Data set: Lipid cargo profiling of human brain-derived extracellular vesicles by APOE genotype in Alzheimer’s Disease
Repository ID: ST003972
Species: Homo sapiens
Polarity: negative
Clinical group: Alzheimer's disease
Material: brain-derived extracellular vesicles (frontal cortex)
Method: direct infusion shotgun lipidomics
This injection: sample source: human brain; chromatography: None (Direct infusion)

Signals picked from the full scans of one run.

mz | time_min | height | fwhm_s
708.438 | 2.17 | 1.4e5 | 4
876.625 | 2.17 | 1.4e5 | 3
558.284 | 2.17 | 1.3e5 | 2
794.548 | 2.18 | 6.0e6 | 9
902.640 | 2.18 | 6.4e5 | 4
860.639 | 2.18 | 5.5e5 | 5
701.513 | 2.18 | 4.7e5 | 4
808.550 | 2.18 | 3.6e5 | 4
603.513 | 2.18 | 3.3e5 | 5
849.643 | 2.18 | 3.2e5 | 5
763.553 | 2.18 | 3.1e5 | 9
683.594 | 2.18 | 2.9e5 | 5
844.563 | 2.18 | 2.6e5 | 5
774.528 | 2.18 | 2.4e5 | 6
742.540 | 2.18 | 2.3e5 | 5
832.550 | 2.18 | 2.1e5 | 3
836.580 | 2.18 | 1.9e5 | 3
817.536 | 2.18 | 1.8e5 | 8
876.937 | 2.18 | 1.7e5 | 13
630.495 | 2.18 | 1.5e5 | 3
780.516 | 2.18 | 1.5e5 | 3
852.576 | 2.18 | 1.5e5 | 4
771.518 | 2.18 | 1.4e5 | 3
864.650 | 2.18 | 1.4e5 | 5
866.592 | 2.18 | 1.3e5 | 6
779.572 | 2.18 | 1.3e5 | 4
941.806 | 2.19 | 1.5e5 | 16
725.939 | 2.24 | 1.3e5 | 4
619.416 | 2.25 | 1.4e5 | 4
802.522 | 2.26 | 1.5e5 | 3
751.549 | 2.30 | 1.4e5 | 3
868.951 | 2.30 | 1.3e5 | 6
724.988 | 2.35 | 2.1e5 | 2
727.004 | 2.35 | 1.6e5 | 3
702.516 | 2.35 | 1.6e5 | 3
692.943 | 2.35 | 1.6e5 | 3
640.347 | 2.35 | 1.3e5 | 3
759.538 | 2.35 | 1.3e5 | 2
795.551 | 2.42 | 2.8e6 | 4
886.554 | 2.42 | 2.3e6 | 4
765.569 | 2.42 | 2.1e6 | 4
777.566 | 2.42 | 1.2e6 | 4
906.635 | 2.42 | 1.1e6 | 4
769.535 | 2.42 | 1.1e6 | 4
797.548 | 2.42 | 8.6e5 | 4
889.628 | 2.42 | 7.9e5 | 4
737.537 | 2.42 | 6.6e5 | 4
787.533 | 2.42 | 6.5e5 | 4
838.561 | 2.42 | 6.5e5 | 4
857.519 | 2.42 | 6.4e5 | 4
792.532 | 2.42 | 5.3e5 | 4
862.655 | 2.42 | 5.3e5 | 3
892.619 | 2.42 | 5.2e5 | 4
820.564 | 2.42 | 4.8e5 | 4
916.656 | 2.42 | 4.3e5 | 4
701.513 | 2.42 | 4.2e5 | 4
920.651 | 2.42 | 4.0e5 | 3
793.600 | 2.42 | 3.9e5 | 4
932.651 | 2.42 | 3.8e5 | 4
903.643 | 2.42 | 3.8e5 | 4
771.533 | 2.42 | 3.6e5 | 3
918.635 | 2.42 | 3.6e5 | 4
767.520 | 2.42 | 2.8e5 | 4
776.554 | 2.42 | 2.7e5 | 2
784.550 | 2.42 | 2.7e5 | 4
837.548 | 2.42 | 2.6e5 | 4
812.545 | 2.42 | 2.6e5 | 7
748.523 | 2.42 | 2.6e5 | 4
774.528 | 2.42 | 2.6e5 | 7
700.529 | 2.42 | 2.5e5 | 3
726.545 | 2.42 | 2.5e5 | 4
891.645 | 2.42 | 2.4e5 | 3
821.631 | 2.42 | 2.3e5 | 4
864.570 | 2.42 | 2.2e5 | 3
724.487 | 2.42 | 2.2e5 | 6
758.534 | 2.42 | 2.1e5 | 7
725.996 | 2.42 | 2.1e5 | 4
744.555 | 2.42 | 2.1e5 | 3
657.523 | 2.42 | 2.1e5 | 4
878.604 | 2.42 | 1.9e5 | 4
815.565 | 2.42 | 1.9e5 | 4
834.623 | 2.42 | 1.8e5 | 4
909.550 | 2.42 | 1.8e5 | 4
888.669 | 2.42 | 1.7e5 | 4
797.566 | 2.42 | 1.6e5 | 3
960.937 | 2.42 | 1.6e5 | 4
825.579 | 2.42 | 1.6e5 | 4
806.532 | 2.42 | 1.6e5 | 3
848.652 | 2.42 | 1.6e5 | 4
931.520 | 2.42 | 1.5e5 | 4
747.498 | 2.42 | 1.5e5 | 6
559.953 | 2.42 | 1.4e5 | 10
818.549 | 2.42 | 1.4e5 | 4
847.553 | 2.42 | 1.4e5 | 3
751.547 | 2.42 | 1.3e5 | 5
833.519 | 2.42 | 1.3e5 | 4
852.506 | 2.42 | 1.8e5 | 4
790.537 | 2.42 | 1.4e5 | 4
780.534 | 2.42 | 1.4e5 | 4
573.485 | 2.42 | 1.3e5 | 4
576.954 | 2.42 | 1.3e5 | 4
836.945 | 2.42 | 1.3e5 | 4
788.545 | 2.52 | 6.8e6 | 3
885.550 | 2.52 | 4.0e6 | 3
835.534 | 2.52 | 1.9e6 | 3
786.530 | 2.52 | 1.3e6 | 3
906.635 | 2.52 | 1.1e6 | 3
777.566 | 2.52 | 1.1e6 | 3
904.619 | 2.52 | 9.0e5 | 3
750.537 | 2.52 | 6.9e5 | 3
747.519 | 2.52 | 6.4e5 | 3
838.561 | 2.52 | 6.3e5 | 3
902.640 | 2.52 | 5.3e5 | 3
775.549 | 2.52 | 5.1e5 | 3
857.519 | 2.52 | 5.0e5 | 3
892.619 | 2.52 | 4.8e5 | 3
701.513 | 2.52 | 4.0e5 | 3
932.651 | 2.52 | 3.5e5 | 3
816.577 | 2.52 | 3.4e5 | 4
918.635 | 2.52 | 3.3e5 | 3
863.566 | 2.52 | 3.2e5 | 3
883.535 | 2.52 | 3.1e5 | 3
824.546 | 2.52 | 3.0e5 | 3
761.517 | 2.52 | 2.9e5 | 3
849.643 | 2.52 | 2.9e5 | 3
773.534 | 2.52 | 2.9e5 | 3
811.532 | 2.52 | 2.6e5 | 3
917.659 | 2.52 | 2.5e5 | 3
821.567 | 2.52 | 2.1e5 | 4
878.604 | 2.52 | 2.0e5 | 3
849.548 | 2.52 | 1.9e5 | 4
657.523 | 2.52 | 1.9e5 | 3
921.654 | 2.52 | 1.9e5 | 4
673.481 | 2.52 | 1.7e5 | 3
693.471 | 2.52 | 1.7e5 | 4
747.498 | 2.52 | 1.6e5 | 2
727.004 | 2.52 | 1.6e5 | 2
713.494 | 2.52 | 1.5e5 | 2
809.552 | 2.52 | 1.4e5 | 4
836.579 | 2.52 | 1.4e5 | 3
866.592 | 2.52 | 1.4e5 | 3
888.624 | 2.60 | 1.7e6 | 4
860.639 | 2.60 | 5.6e5 | 4
905.623 | 2.60 | 5.5e5 | 4
916.656 | 2.60 | 4.9e5 | 4
920.651 | 2.60 | 3.6e5 | 4
849.662 | 2.60 | 2.9e5 | 4
848.639 | 2.60 | 2.7e5 | 3
861.550 | 2.60 | 2.5e5 | 4
800.545 | 2.60 | 2.5e5 | 5
716.524 | 2.60 | 2.2e5 | 4
740.501 | 2.60 | 2.2e5 | 5
909.550 | 2.60 | 2.0e5 | 5
834.623 | 2.60 | 1.8e5 | 4
908.642 | 2.60 | 1.8e5 | 3
739.533 | 2.60 | 1.8e5 | 4
825.548 | 2.60 | 1.7e5 | 6
858.660 | 2.60 | 1.6e5 | 4
832.551 | 2.60 | 1.6e5 | 5
817.535 | 2.60 | 1.5e5 | 5
680.575 | 2.60 | 1.4e5 | 4
795.597 | 2.60 | 1.3e5 | 4
903.643 | 2.79 | 2.7e5 | 10
852.506 | 2.80 | 2.0e5 | 8
834.623 | 2.80 | 1.4e5 | 10
822.579 | 2.82 | 8.1e5 | 9
905.623 | 2.82 | 3.6e5 | 10
824.575 | 2.82 | 2.3e5 | 10
700.529 | 2.82 | 2.0e5 | 9
751.546 | 2.82 | 1.4e5 | 10
834.530 | 2.83 | 2.0e6 | 9
886.554 | 2.83 | 1.6e6 | 9
796.544 | 2.83 | 1.4e6 | 9
673.264 | 2.83 | 5.3e5 | 9
810.529 | 2.83 | 4.7e5 | 9
902.640 | 2.83 | 4.7e5 | 9
907.639 | 2.83 | 4.2e5 | 9
792.532 | 2.83 | 4.0e5 | 9
820.564 | 2.83 | 3.9e5 | 9
814.562 | 2.83 | 3.6e5 | 9
816.577 | 2.83 | 3.5e5 | 6
916.656 | 2.83 | 3.0e5 | 10
766.539 | 2.83 | 2.7e5 | 9
863.566 | 2.83 | 2.7e5 | 6
726.545 | 2.83 | 2.6e5 | 9
816.532 | 2.83 | 2.6e5 | 9
763.553 | 2.83 | 2.6e5 | 10
839.564 | 2.83 | 2.4e5 | 10
883.535 | 2.83 | 2.4e5 | 10
848.544 | 2.83 | 2.3e5 | 9
920.651 | 2.83 | 2.3e5 | 13
800.546 | 2.83 | 2.2e5 | 9
744.556 | 2.83 | 2.1e5 | 4
742.540 | 2.83 | 2.1e5 | 5
837.548 | 2.83 | 2.1e5 | 6
918.635 | 2.83 | 2.1e5 | 13
776.554 | 2.83 | 2.0e5 | 5
861.550 | 2.83 | 1.9e5 | 9
774.545 | 2.83 | 1.8e5 | 9
740.501 | 2.83 | 1.8e5 | 9
